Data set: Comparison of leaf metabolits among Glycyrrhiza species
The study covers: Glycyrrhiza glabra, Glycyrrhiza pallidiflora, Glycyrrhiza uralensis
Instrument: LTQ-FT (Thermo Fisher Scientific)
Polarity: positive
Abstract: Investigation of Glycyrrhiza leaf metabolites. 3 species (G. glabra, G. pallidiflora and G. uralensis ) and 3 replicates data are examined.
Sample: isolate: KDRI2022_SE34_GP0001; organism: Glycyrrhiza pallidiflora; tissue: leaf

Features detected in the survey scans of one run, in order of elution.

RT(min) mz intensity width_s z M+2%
45.58 872.539 4.4e4 31 1 15
45.58 1020.611 2.7e4 42 1 18
45.58 893.488 2.6e4 24 1 -
45.61 856.543 3.7e4 33 1 12
45.61 383.185 2.6e4 10 1 -
45.61 861.481 2.0e4 19 - -
45.61 367.190 1.8e4 7 - -
45.64 385.201 2.3e4 10 1 -
45.72 308.001 4.8e4 7 - -
45.75 425.196 7.7e4 12 1 -
45.75 773.409 3.8e4 12 1 -
45.75 377.042 2.2e4 7 - -
45.75 768.454 2.1e4 12 1 -
46.01 339.159 4.9e4 11 1 -
46.01 321.149 3.2e4 11 1 -
46.01 947.434 2.6e4 11 1 16
46.04 411.217 2.0e4 10 1 -
46.07 1023.551 8.5e4 11 1 -
46.07 380.032 3.4e4 24 - -
46.07 377.042 2.2e4 31 - -
46.11 235.181 7.3e4 68 - -
46.14 949.554 2.3e4 9 1 -
46.17 1007.557 7.7e4 11 1 17
46.17 1002.601 7.5e4 11 1 19
46.17 861.499 6.8e4 13 1 14
46.17 355.154 2.6e4 9 1 -
46.17 861.481 2.4e4 13 1 12
46.17 861.450 1.9e4 13 1 17
46.20 856.544 5.8e4 13 1 11
46.23 308.001 6.1e4 79 - -
46.23 845.504 4.5e4 15 1 17
46.23 309.999 3.9e4 7 1 -
46.26 376.039 9.9e4 7 - -
46.26 840.548 3.2e4 13 1 15
46.26 986.606 2.6e4 11 1 -
46.26 991.562 1.9e4 11 1 -
46.29 779.308 1.8e4 11 1 -
46.32 870.523 2.3e4 10 1 -
46.32 442.259 1.9e4 8 - -
46.35 425.196 6.8e4 12 1 -
